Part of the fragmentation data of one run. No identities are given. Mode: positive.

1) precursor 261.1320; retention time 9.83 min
105.0705 / 122
112.9189 / 117
118.9810 / 117
123.0817 / 120
146.1054 / 115
159.1156 / 109
163.1525 / 119
165.0364 / 147
175.1449 / 115
185.0987 / 115
220.9524 / 140
222.1863 / 134
241.1585 / 119
261.1323 / 1000

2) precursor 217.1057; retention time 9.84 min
95.0909 / 123
126.0134 / 121
128.9886 / 71
135.9398 / 116
147.1223 / 132
157.0986 / 128
161.1049 / 96
174.9948 / 75
193.0036 / 130
205.1012 / 182
205.2066 / 123
206.9322 / 130
214.1017 / 112
217.1051 / 1000

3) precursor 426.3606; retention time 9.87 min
119.0852 / 93
144.0988 / 108
198.9657 / 104
207.0553 / 95
251.0833 / 95
314.9948 / 117
323.1783 / 104
337.1907 / 93
365.1561 / 93
368.2125 / 95
372.1795 / 129
403.2964 / 138
424.2198 / 113
426.3548 / 1000

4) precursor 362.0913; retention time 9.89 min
111.0031 / 82
116.0551 / 152
156.9904 / 116
172.1151 / 293
181.1292 / 86
189.9704 / 85
228.0839 / 118
241.1955 / 85
253.9645 / 85
275.2305 / 85
276.2369 / 85
302.1480 / 119
323.1929 / 110
362.0862 / 1000

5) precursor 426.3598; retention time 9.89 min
85.0265 / 79
144.0985 / 78
221.1151 / 72
258.2321 / 70
261.9295 / 67
296.0320 / 65
304.9601 / 69
317.0752 / 70
337.2017 / 109
367.2203 / 66
367.2795 / 100
414.2690 / 63
420.3184 / 87
426.3556 / 1000

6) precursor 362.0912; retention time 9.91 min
116.0526 / 123
139.1337 / 63
156.9923 / 233
158.9926 / 69
172.1134 / 153
228.0852 / 126
267.1538 / 71
268.2316 / 71
275.1584 / 66
275.2310 / 72
301.1411 / 89
331.1915 / 63
340.2124 / 66
362.0875 / 1000

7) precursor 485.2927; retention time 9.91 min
103.0748 / 93
155.1019 / 97
161.0999 / 108
306.1116 / 117
341.3028 / 451
342.3041 / 267
353.2526 / 182
437.3175 / 96
451.3285 / 94
464.2773 / 93
482.2648 / 105
482.7872 / 99
482.9259 / 94
485.2909 / 1000

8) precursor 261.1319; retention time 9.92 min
130.0101 / 110
141.8975 / 99
158.0679 / 116
167.0547 / 147
179.1046 / 101
180.9043 / 127
203.1427 / 120
204.1475 / 97
218.1098 / 101
219.7500 / 110
244.1376 / 107
245.2303 / 228
247.1069 / 112
261.1291 / 1000

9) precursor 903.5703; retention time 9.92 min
155.0697 / 129
246.0756 / 111
304.9184 / 113
353.2677 / 109
482.2176 / 122
482.9652 / 109
499.1766 / 155
556.9476 / 159
682.7621 / 124
761.4711 / 129
840.1295 / 118
866.9969 / 109
885.3705 / 113
903.5678 / 1000

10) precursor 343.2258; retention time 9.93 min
100.0105 / 118
146.9944 / 127
163.0751 / 240
188.0262 / 126
201.1388 / 105
235.0748 / 102
259.1540 / 102
283.2636 / 121
303.1174 / 100
323.2033 / 115
325.2208 / 100
341.2068 / 160
341.2513 / 156
343.2241 / 1000

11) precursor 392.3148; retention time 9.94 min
162.9466 / 100
180.9568 / 79
212.0160 / 93
229.0780 / 73
230.2634 / 73
240.0378 / 79
248.1090 / 75
349.0049 / 76
360.0185 / 74
371.2607 / 75
371.7649 / 82
375.2843 / 73
390.3065 / 139
392.3141 / 1000

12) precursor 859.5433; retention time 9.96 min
95.0909 / 129
149.0209 / 121
200.0902 / 153
250.9573 / 131
346.0074 / 135
386.9083 / 125
399.2859 / 115
464.2473 / 117
478.3359 / 133
485.2378 / 135
596.9088 / 119
663.0930 / 131
856.6033 / 119
859.5397 / 1000

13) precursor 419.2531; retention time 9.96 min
172.0691 / 128
173.1280 / 111
183.1032 / 115
205.0926 / 119
210.8874 / 136
250.1792 / 132
343.2291 / 113
360.2253 / 113
379.2737 / 109
387.8836 / 109
389.2999 / 139
415.1972 / 113
416.7477 / 111
419.2510 / 1000

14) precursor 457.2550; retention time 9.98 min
109.0446 / 128
124.0352 / 114
136.0722 / 97
140.1409 / 122
150.0845 / 97
151.0981 / 106
190.8697 / 93
192.1327 / 115
221.1756 / 229
236.1601 / 179
283.0963 / 101
284.2393 / 98
285.1348 / 389
457.2512 / 1000

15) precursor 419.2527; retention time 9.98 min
159.9678 / 114
165.0953 / 122
252.1442 / 114
289.2471 / 112
350.8591 / 138
353.9900 / 108
371.2741 / 110
372.2795 / 156
378.2654 / 154
380.1037 / 118
390.1329 / 110
395.9367 / 116
396.9987 / 126
419.2497 / 1000

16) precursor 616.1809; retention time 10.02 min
311.1954 / 153
313.2094 / 114
318.7041 / 130
327.2301 / 1000
328.2327 / 318
331.2424 / 108
337.0996 / 125
482.8037 / 110
538.3933 / 112
543.1509 / 128
557.1646 / 182
558.1660 / 148
575.8788 / 123
616.1727 / 444

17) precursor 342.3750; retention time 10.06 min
105.0350 / 45
119.0830 / 48
139.0106 / 42
158.0704 / 40
212.2331 / 41
229.1534 / 38
230.2472 / 56
258.9330 / 40
298.3341 / 39
310.3104 / 56
315.2952 / 42
324.3621 / 42
329.1844 / 40
342.3730 / 1000

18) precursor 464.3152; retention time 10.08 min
156.0771 / 604
158.0329 / 747
159.1181 / 626
171.0655 / 1000
179.0514 / 715
197.9649 / 847
283.8904 / 681
303.1938 / 692
319.9131 / 703
337.1616 / 637
384.1652 / 593
392.1954 / 593
395.1965 / 637
462.7435 / 659

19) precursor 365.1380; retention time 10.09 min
175.1134 / 121
223.1678 / 121
250.9542 / 128
264.2614 / 196
303.2674 / 172
304.1128 / 140
314.0068 / 150
325.2100 / 125
326.2126 / 190
327.2305 / 1000
331.2594 / 150
348.2904 / 150
349.2804 / 123
365.1367 / 765

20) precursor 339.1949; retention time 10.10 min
125.0969 / 268
174.1849 / 196
175.1107 / 245
177.1577 / 230
230.2499 / 208
247.1195 / 204
262.9548 / 193
296.9642 / 253
298.3582 / 245
302.1793 / 196
314.1196 / 200
323.1927 / 215
337.1058 / 215
339.1913 / 1000

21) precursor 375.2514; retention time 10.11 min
138.9637 / 121
232.9287 / 137
237.9182 / 126
294.9442 / 162
299.9382 / 130
300.9558 / 128
304.6822 / 146
308.9770 / 124
316.2325 / 137
319.2194 / 121
329.2459 / 126
337.1689 / 135
355.0579 / 126
375.2478 / 1000

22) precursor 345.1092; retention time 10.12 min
100.0782 / 22
119.0852 / 26
152.9433 / 24
156.1383 / 173
157.1393 / 42
163.0742 / 25
184.0712 / 43
184.2117 / 25
213.2348 / 26
305.1478 / 33
342.3704 / 55
343.2233 / 125
343.3677 / 76
345.1049 / 1000

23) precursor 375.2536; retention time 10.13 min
159.1206 / 165
167.9897 / 150
181.9202 / 135
204.0878 / 137
249.1194 / 135
255.1870 / 141
273.1233 / 161
315.2281 / 147
326.3416 / 154
329.1411 / 135
333.1392 / 137
336.7304 / 137
373.3654 / 165
375.2513 / 1000

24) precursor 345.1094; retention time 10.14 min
100.0742 / 9
117.0719 / 9
148.9893 / 11
156.1382 / 155
157.1380 / 33
163.0748 / 10
164.0765 / 11
291.1656 / 10
303.2283 / 10
314.1548 / 10
327.2407 / 10
343.2257 / 46
343.3742 / 13
345.1071 / 1000

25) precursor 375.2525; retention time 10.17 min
152.9039 / 68
169.1007 / 47
184.0639 / 56
227.8718 / 47
286.9364 / 58
330.6954 / 55
332.0286 / 48
337.2033 / 53
352.0417 / 65
357.3038 / 49
359.2174 / 50
373.1131 / 47
373.1938 / 49
375.2502 / 1000

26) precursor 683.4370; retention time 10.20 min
343.2254 / 118
345.1090 / 130
365.1346 / 154
376.2488 / 137
376.2797 / 111
380.3469 / 149
464.7662 / 109
593.2870 / 132
601.3660 / 121
615.8494 / 108
646.8962 / 157
647.4988 / 111
675.2993 / 108
683.4282 / 1000

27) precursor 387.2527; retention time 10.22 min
140.9130 / 127
156.1372 / 144
247.1351 / 132
269.1474 / 132
291.1625 / 157
327.2271 / 236
328.2371 / 153
328.9137 / 139
329.2639 / 183
342.2712 / 141
346.1037 / 127
373.7823 / 137
385.2283 / 185
387.2486 / 1000

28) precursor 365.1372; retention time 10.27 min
180.0968 / 274
184.0730 / 283
191.0429 / 288
197.1509 / 321
224.1708 / 269
264.2725 / 274
284.2828 / 283
311.2023 / 274
323.2006 / 274
325.2079 / 1000
326.2114 / 557
327.2293 / 845
327.9111 / 269
348.2847 / 519

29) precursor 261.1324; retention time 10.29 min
106.9084 / 85
130.9968 / 63
154.9508 / 62
160.1137 / 62
189.0428 / 73
192.9373 / 62
202.9266 / 62
203.0230 / 43
206.9522 / 48
232.1760 / 63
233.8864 / 47
238.9630 / 89
259.2808 / 106
261.1287 / 1000

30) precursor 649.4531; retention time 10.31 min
185.9879 / 65
217.1029 / 67
321.1959 / 66
327.2289 / 137
329.2350 / 66
343.2192 / 172
344.2217 / 73
345.2067 / 92
345.2372 / 226
355.2079 / 62
361.2384 / 69
376.1106 / 72
646.4036 / 72
649.4479 / 1000

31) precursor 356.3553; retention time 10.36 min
100.0755 / 140
106.0827 / 114
184.0718 / 336
204.0906 / 121
213.0779 / 107
309.0574 / 121
310.3083 / 170
311.3127 / 104
332.2426 / 128
334.3208 / 114
338.3407 / 1000
339.3459 / 275
354.2632 / 111
356.3509 / 886

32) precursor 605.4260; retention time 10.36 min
211.9494 / 119
226.8935 / 130
278.1388 / 149
306.1812 / 124
327.2447 / 124
329.2386 / 117
347.1671 / 145
381.1053 / 124
442.8116 / 119
516.3019 / 122
580.8081 / 122
602.1961 / 154
603.2857 / 162
605.4209 / 1000

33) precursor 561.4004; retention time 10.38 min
116.0513 / 89
134.9971 / 80
227.1844 / 80
265.2771 / 84
305.1792 / 83
311.1743 / 96
341.3110 / 86
348.2434 / 95
385.9069 / 78
436.6769 / 101
465.2256 / 87
554.2082 / 102
559.3941 / 80
561.3951 / 1000

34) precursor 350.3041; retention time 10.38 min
125.0032 / 347
148.0193 / 332
174.9028 / 316
184.0719 / 874
210.9163 / 305
264.2732 / 284
281.1408 / 326
286.1045 / 295
291.2203 / 326
302.6950 / 284
306.9479 / 295
326.1800 / 311
326.6978 / 353
350.3018 / 1000

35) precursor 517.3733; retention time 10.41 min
158.9349 / 64
186.1345 / 60
262.9515 / 72
265.2705 / 58
280.9439 / 58
363.3407 / 90
379.9174 / 68
382.7778 / 64
403.9123 / 65
417.2192 / 63
451.2736 / 59
511.8844 / 83
514.8153 / 67
517.3679 / 1000

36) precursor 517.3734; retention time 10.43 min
217.1880 / 96
228.9035 / 103
327.2289 / 93
329.2134 / 102
342.1829 / 118
430.2175 / 128
434.8947 / 102
457.7525 / 98
459.2909 / 105
473.1185 / 93
474.0540 / 102
475.3071 / 116
480.8640 / 112
517.3705 / 1000

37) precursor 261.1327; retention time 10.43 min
147.0789 / 106
149.0987 / 108
150.0431 / 128
152.9753 / 95
164.0842 / 137
170.9380 / 124
203.1450 / 95
211.0233 / 119
222.1907 / 124
234.9438 / 113
239.2493 / 111
241.1554 / 113
259.2759 / 126
261.1295 / 1000

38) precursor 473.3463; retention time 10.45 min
126.0313 / 65
143.0045 / 62
223.9742 / 63
280.1273 / 84
291.8864 / 76
303.1591 / 67
314.2220 / 62
314.9174 / 69
355.2117 / 60
416.2362 / 61
436.3402 / 68
442.7699 / 80
461.2421 / 64
473.3449 / 1000

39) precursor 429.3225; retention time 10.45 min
128.0794 / 136
157.9529 / 152
158.9675 / 130
222.0187 / 126
257.1939 / 126
280.1972 / 130
305.0992 / 122
311.1919 / 152
320.9285 / 126
361.0115 / 118
409.2335 / 190
427.2588 / 126
427.8143 / 136
429.3162 / 1000

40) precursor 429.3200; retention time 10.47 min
183.1220 / 49
226.9565 / 52
242.2011 / 52
261.1327 / 51
277.1208 / 55
335.1765 / 65
371.1889 / 51
381.2530 / 53
387.9935 / 58
407.2089 / 142
426.3089 / 51
426.7734 / 57
426.8186 / 60
429.3163 / 1000

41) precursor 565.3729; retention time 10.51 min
163.9644 / 93
171.0629 / 96
199.0949 / 102
325.2030 / 117
337.1835 / 132
396.1624 / 93
443.8090 / 117
451.3581 / 96
481.1519 / 95
492.9578 / 96
494.5143 / 136
562.8528 / 127
563.3582 / 110
565.3687 / 1000

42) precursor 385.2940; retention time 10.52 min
190.8834 / 72
211.9639 / 71
216.1424 / 73
259.0708 / 73
278.8662 / 80
327.2284 / 430
328.2291 / 106
342.0172 / 103
343.2734 / 77
346.0741 / 72
348.2879 / 75
348.9233 / 76
351.0231 / 71
385.2908 / 1000

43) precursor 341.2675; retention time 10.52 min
121.0982 / 75
184.0740 / 64
239.1384 / 85
254.2512 / 69
273.9363 / 76
299.1563 / 72
304.2342 / 69
310.3042 / 64
318.7040 / 74
319.2407 / 77
323.1986 / 102
333.8262 / 76
339.1957 / 134
341.2654 / 1000

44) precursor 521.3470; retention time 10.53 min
171.0577 / 123
184.0767 / 151
202.9975 / 153
256.9322 / 128
323.1498 / 165
347.2598 / 161
371.2549 / 155
385.9420 / 128
457.2373 / 128
461.2676 / 121
477.3050 / 153
479.3594 / 136
519.2728 / 128
521.3424 / 1000

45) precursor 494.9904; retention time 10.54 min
111.0761 / 123
172.1553 / 200
191.0402 / 141
191.9938 / 469
209.0879 / 121
223.9614 / 196
231.0131 / 119
248.9437 / 132
306.0186 / 348
307.0142 / 143
338.9217 / 123
479.3247 / 132
493.3199 / 174
494.9851 / 1000

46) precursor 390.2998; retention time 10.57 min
107.9687 / 106
174.1114 / 113
198.9686 / 98
207.0296 / 108
220.0600 / 122
228.9246 / 98
274.9749 / 103
312.9920 / 106
348.9865 / 106
355.9510 / 105
366.7249 / 122
371.2648 / 144
380.2662 / 108
390.2962 / 1000

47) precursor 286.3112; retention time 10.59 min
111.1201 / 104
113.0543 / 60
119.0864 / 65
121.1004 / 94
137.0955 / 62
141.1659 / 61
149.1327 / 65
191.1791 / 108
216.0777 / 65
229.1956 / 61
268.3029 / 64
269.2258 / 76
284.3324 / 57
286.3092 / 1000

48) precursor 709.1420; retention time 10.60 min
116.0516 / 138
128.1425 / 134
172.1151 / 685
173.1185 / 169
184.0731 / 358
285.1290 / 134
299.9992 / 163
386.0312 / 1000
387.0375 / 290
388.0317 / 969
406.1793 / 140
424.3388 / 142
429.0788 / 130
709.1351 / 222

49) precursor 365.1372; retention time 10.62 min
180.1742 / 157
184.0742 / 222
214.1425 / 176
243.1063 / 176
247.1006 / 164
264.2679 / 178
302.0615 / 157
305.2427 / 152
309.2029 / 231
323.1913 / 240
326.2122 / 192
327.2276 / 526
333.2838 / 210
365.1335 / 1000

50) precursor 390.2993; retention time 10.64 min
172.1160 / 68
281.1873 / 47
297.7087 / 50
329.0688 / 63
337.2126 / 53
348.0092 / 79
360.0077 / 61
370.0210 / 50
372.1948 / 51
372.2693 / 98
373.2668 / 69
380.7738 / 60
381.2722 / 57
390.2979 / 1000

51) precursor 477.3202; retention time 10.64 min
116.0598 / 184
121.0149 / 136
129.9828 / 134
149.0584 / 194
156.0800 / 145
167.0701 / 177
172.1239 / 136
343.1479 / 134
361.2949 / 131
388.4168 / 129
436.1071 / 143
436.2151 / 171
439.3256 / 127
477.3165 / 1000

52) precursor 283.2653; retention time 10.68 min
96.0912 / 182
118.9312 / 143
119.0853 / 146
135.1152 / 135
159.1107 / 141
171.1099 / 156
181.1065 / 169
184.1146 / 128
225.1465 / 130
243.2276 / 203
249.1323 / 159
267.2224 / 146
269.9687 / 141
283.2622 / 1000

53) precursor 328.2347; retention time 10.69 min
159.1182 / 194
177.1631 / 170
186.0288 / 183
267.2712 / 172
286.3085 / 157
289.1762 / 154
296.2070 / 172
297.1531 / 183
297.6783 / 167
320.2782 / 157
325.3074 / 154
326.2153 / 149
326.2886 / 183
328.2333 / 1000

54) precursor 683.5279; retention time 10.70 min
322.2702 / 112
326.2354 / 168
338.2373 / 915
339.2385 / 269
356.2457 / 727
357.2503 / 174
374.2589 / 213
382.2280 / 105
384.2408 / 625
385.2441 / 105
386.2435 / 128
534.9197 / 146
637.5153 / 589
683.5215 / 1000

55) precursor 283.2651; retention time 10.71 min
119.0833 / 65
133.0872 / 66
175.1479 / 53
184.1229 / 48
190.0789 / 65
195.1500 / 58
197.1317 / 63
199.1150 / 51
200.1019 / 65
223.1147 / 40
242.0684 / 50
259.1161 / 66
281.1713 / 31
283.2644 / 1000

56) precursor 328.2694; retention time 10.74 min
113.0608 / 782
134.1016 / 602
147.1153 / 821
167.1450 / 821
202.0264 / 718
212.0250 / 731
267.2616 / 833
270.0473 / 769
286.3069 / 705
299.0775 / 615
317.1466 / 718
320.2812 / 782
326.2559 / 1000
326.3062 / 628

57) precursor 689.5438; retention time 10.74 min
204.0881 / 37
287.0178 / 37
303.9847 / 37
322.2710 / 1000
322.3502 / 36
323.2753 / 256
324.2838 / 48
356.2468 / 37
389.2236 / 45
389.3869 / 37
390.2607 / 126
390.3048 / 48
391.2611 / 51
687.4565 / 38

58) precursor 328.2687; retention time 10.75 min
150.0821 / 667
229.1173 / 667
259.0612 / 547
271.2556 / 547
279.0723 / 556
286.3065 / 491
287.2400 / 491
287.3109 / 509
289.0880 / 519
303.2249 / 584
317.1462 / 1000
320.2774 / 500
326.3094 / 500
328.2722 / 565

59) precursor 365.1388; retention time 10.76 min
184.0739 / 156
264.2181 / 99
289.2403 / 99
319.2639 / 114
319.7617 / 150
322.2704 / 1000
323.1989 / 258
323.2739 / 240
324.1989 / 217
325.2178 / 171
327.2278 / 282
331.2676 / 94
362.2688 / 134
365.1354 / 237

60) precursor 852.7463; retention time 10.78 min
136.0094 / 58
270.9798 / 53
271.0453 / 66
294.2849 / 59
322.2713 / 830
323.2707 / 99
325.2029 / 93
371.2318 / 55
500.9077 / 59
553.4581 / 1000
554.4608 / 346
555.4650 / 216
557.9155 / 69
802.7934 / 58

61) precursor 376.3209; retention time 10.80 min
135.0063 / 56
162.9059 / 51
172.1213 / 54
185.1312 / 53
216.9914 / 60
229.9826 / 57
232.1759 / 50
300.2863 / 68
315.1220 / 50
333.2300 / 60
339.6987 / 51
359.2514 / 63
374.2095 / 51
376.3185 / 1000

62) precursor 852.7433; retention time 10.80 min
322.2704 / 946
323.2740 / 189
359.1344 / 77
376.3120 / 88
387.1902 / 75
397.2087 / 125
553.4593 / 1000
554.4001 / 104
554.4573 / 307
555.4635 / 128
557.5676 / 80
660.8143 / 78
672.9999 / 81
718.8586 / 91

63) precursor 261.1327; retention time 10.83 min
109.1049 / 65
121.1004 / 65
189.1578 / 104
190.1664 / 75
202.1788 / 91
203.1449 / 67
207.1326 / 62
208.0301 / 73
233.1170 / 97
240.1890 / 67
252.1156 / 79
258.9426 / 73
259.1284 / 58
261.1298 / 1000

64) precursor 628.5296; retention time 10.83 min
235.1420 / 85
285.1256 / 113
322.2703 / 503
323.2702 / 318
325.2095 / 107
327.2265 / 693
328.2362 / 128
329.2445 / 1000
330.2474 / 293
331.2508 / 93
342.2307 / 90
390.8958 / 84
561.3712 / 82
605.3209 / 82

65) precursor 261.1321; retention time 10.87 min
95.1046 / 81
110.1071 / 79
123.0817 / 87
141.9687 / 76
147.1200 / 100
158.9224 / 78
159.1232 / 78
161.1303 / 104
179.0621 / 84
188.9581 / 105
217.1587 / 104
232.1154 / 84
259.2791 / 78
261.1295 / 1000

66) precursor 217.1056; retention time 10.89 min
100.9902 / 113
116.9707 / 130
131.0811 / 93
155.0723 / 137
156.1373 / 164
158.1156 / 153
183.9660 / 56
195.1052 / 139
203.0203 / 109
207.1127 / 148
215.1310 / 95
217.1033 / 1000

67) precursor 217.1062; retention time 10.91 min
105.0706 / 105
131.0857 / 115
132.0925 / 96
135.1012 / 88
136.1117 / 142
137.9661 / 90
161.0949 / 119
161.1303 / 88
175.0055 / 96
184.0875 / 107
186.9282 / 100
192.9429 / 88
195.1358 / 144
217.1051 / 1000

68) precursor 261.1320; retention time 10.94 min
105.0685 / 100
113.9449 / 109
119.0831 / 120
119.9621 / 59
133.1008 / 97
162.1347 / 82
185.0094 / 80
191.0869 / 67
217.1938 / 69
221.1448 / 104
222.1848 / 95
259.1733 / 94
259.2823 / 87
261.1305 / 1000

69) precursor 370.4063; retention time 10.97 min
202.9550 / 121
212.2334 / 115
243.0939 / 104
266.9555 / 123
293.9402 / 108
300.9765 / 132
327.2299 / 255
328.2368 / 132
329.2458 / 264
338.6798 / 101
347.9908 / 103
349.0200 / 106
357.2212 / 126
370.4030 / 1000

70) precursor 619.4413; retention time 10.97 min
274.9330 / 282
290.0030 / 212
309.9599 / 207
331.9497 / 207
351.9659 / 308
393.9671 / 724
413.9789 / 249
415.9689 / 214
455.9896 / 298
475.9930 / 491
477.9884 / 341
540.0062 / 1000
558.0173 / 535
619.4348 / 309

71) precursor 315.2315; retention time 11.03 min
121.0720 / 103
147.1151 / 116
156.8942 / 118
175.1476 / 108
185.1692 / 94
196.1211 / 121
208.9987 / 96
211.0580 / 104
248.2408 / 101
278.0427 / 97
294.1553 / 113
299.2011 / 96
313.3724 / 97
315.2292 / 1000

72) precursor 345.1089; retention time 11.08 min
119.0852 / 22
156.1393 / 234
157.1438 / 21
163.0178 / 23
163.0751 / 22
211.1736 / 21
219.0603 / 27
221.0915 / 28
255.1680 / 23
294.2180 / 21
330.2759 / 21
340.9875 / 26
343.1776 / 25
345.1049 / 1000

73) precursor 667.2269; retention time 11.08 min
156.1381 / 125
157.1412 / 32
345.1066 / 1000
345.2355 / 12
346.1085 / 206
347.1035 / 104
363.1176 / 17
622.0139 / 14

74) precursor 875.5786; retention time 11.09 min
156.1369 / 174
158.9650 / 59
270.9864 / 69
329.2423 / 67
343.1961 / 60
344.9791 / 60
345.1071 / 1000
346.1060 / 258
347.1016 / 116
348.0985 / 63
541.2971 / 64
721.2461 / 74
727.5936 / 65
776.3048 / 71

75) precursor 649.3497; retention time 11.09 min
123.1193 / 52
137.1328 / 49
156.1371 / 213
322.2718 / 71
327.2289 / 164
328.2260 / 72
329.2432 / 305
345.1067 / 1000
346.1072 / 252
347.1024 / 220
376.9132 / 51
379.9601 / 51
535.1426 / 74
646.3602 / 52

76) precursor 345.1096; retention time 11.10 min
156.1374 / 232
157.1410 / 17
244.9562 / 16
249.0693 / 19
258.8947 / 17
287.2063 / 20
287.2367 / 16
290.1888 / 17
295.1391 / 18
305.1896 / 18
312.7314 / 17
324.7689 / 17
343.2179 / 17
345.1060 / 1000

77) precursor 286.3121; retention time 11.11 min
91.0554 / 104
97.1043 / 106
105.0726 / 106
123.1171 / 115
145.1095 / 103
157.1063 / 95
159.1181 / 94
162.1322 / 112
171.1149 / 140
175.1344 / 97
213.1659 / 127
215.1824 / 144
284.2057 / 95
286.3091 / 1000

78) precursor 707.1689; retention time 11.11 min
156.1377 / 445
157.1360 / 126
184.0734 / 1000
185.0750 / 181
186.0775 / 106
345.1061 / 230
385.2750 / 181
403.0574 / 145
405.0512 / 130
409.2938 / 107
478.8237 / 111
704.5823 / 111
705.5905 / 302
707.1634 / 628

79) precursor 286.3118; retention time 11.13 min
105.0688 / 109
121.0983 / 153
130.0170 / 99
143.9580 / 110
147.1072 / 106
156.0943 / 99
159.1182 / 112
185.1367 / 146
214.1680 / 168
230.1669 / 117
245.1962 / 112
262.1810 / 113
269.2236 / 161
286.3080 / 1000

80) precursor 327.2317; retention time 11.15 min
156.9141 / 132
165.0851 / 178
186.0965 / 163
202.0657 / 121
204.0822 / 147
213.8573 / 119
267.2710 / 123
287.3041 / 121
288.3238 / 114
290.2295 / 171
305.0957 / 149
305.7287 / 145
325.2118 / 406
327.2286 / 1000

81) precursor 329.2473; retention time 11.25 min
179.0831 / 103
185.0931 / 92
186.9878 / 86
199.1537 / 110
210.1855 / 111
226.1026 / 113
267.1536 / 97
275.7087 / 133
286.1883 / 119
286.3106 / 157
286.7239 / 107
303.1830 / 97
327.2300 / 545
329.2435 / 1000

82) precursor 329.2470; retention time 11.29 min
107.0874 / 128
172.1082 / 123
184.8821 / 142
215.1688 / 121
225.1730 / 109
227.9529 / 115
245.8914 / 134
260.1256 / 123
286.2188 / 130
305.7112 / 130
308.7355 / 136
310.3076 / 121
327.2325 / 194
329.2459 / 1000

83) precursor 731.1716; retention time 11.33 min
184.0722 / 952
374.3003 / 305
377.0784 / 1000
378.0841 / 335
378.7614 / 111
379.0742 / 297
381.0742 / 108
417.2737 / 452
418.2794 / 190
421.3385 / 234
480.1092 / 145
591.5826 / 134
592.5675 / 132
728.9522 / 103

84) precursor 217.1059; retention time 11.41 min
118.9680 / 71
128.0636 / 120
129.9964 / 96
130.9877 / 121
135.1197 / 109
146.9920 / 101
174.1376 / 118
192.9994 / 74
205.9057 / 54
210.0241 / 109
211.2083 / 67
217.1060 / 1000

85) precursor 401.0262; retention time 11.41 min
116.0521 / 122
172.1162 / 1000
207.1126 / 108
284.9341 / 112
297.1494 / 112
358.0002 / 105
361.0828 / 627
362.0827 / 134
369.2635 / 207
377.9996 / 211
378.2728 / 171
394.3028 / 112
398.3718 / 120
399.3138 / 120

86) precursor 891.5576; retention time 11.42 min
116.0513 / 184
168.9325 / 109
172.1138 / 922
174.1083 / 104
361.0813 / 1000
362.0837 / 234
363.0811 / 187
363.2458 / 102
378.9947 / 104
553.4573 / 406
554.4579 / 168
561.2014 / 101
672.8554 / 101
753.5999 / 109

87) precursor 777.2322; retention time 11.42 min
118.0515 / 91
135.0060 / 92
140.1406 / 88
172.1144 / 606
173.1162 / 186
382.0592 / 168
385.0706 / 86
435.9895 / 130
439.1316 / 1000
440.1364 / 385
441.1314 / 670
441.3058 / 91
442.1284 / 170
686.7408 / 83

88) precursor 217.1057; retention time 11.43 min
105.0685 / 104
132.8896 / 51
133.0992 / 111
168.9946 / 51
174.9869 / 60
181.0917 / 71
183.1230 / 93
184.9281 / 71
185.1068 / 89
191.0896 / 61
193.0009 / 58
199.0865 / 76
214.1134 / 73
217.1055 / 1000

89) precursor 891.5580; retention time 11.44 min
116.0536 / 136
117.0611 / 71
172.1151 / 523
173.1181 / 200
220.9376 / 79
361.0829 / 1000
362.0860 / 174
363.0810 / 249
379.0838 / 86
497.1155 / 68
551.3210 / 74
553.4577 / 595
554.4589 / 268
804.7739 / 67

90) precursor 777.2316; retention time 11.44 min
116.0532 / 196
140.1430 / 132
141.1446 / 65
172.1146 / 432
287.0237 / 103
439.1325 / 1000
440.1327 / 252
441.1303 / 596
441.2919 / 71
442.1351 / 108
443.1272 / 103
490.2880 / 67
618.3758 / 68
775.6393 / 85

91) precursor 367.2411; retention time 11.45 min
116.0530 / 108
157.1435 / 44
172.1147 / 51
179.9926 / 42
184.0732 / 71
185.0770 / 41
195.0717 / 39
265.2718 / 45
327.2310 / 55
329.2353 / 55
345.2230 / 48
365.1300 / 52
365.2781 / 43
367.2384 / 1000

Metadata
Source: Fusobacterium nucleatum
Mass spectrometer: maXis
This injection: material: biofilm extract
Dataset: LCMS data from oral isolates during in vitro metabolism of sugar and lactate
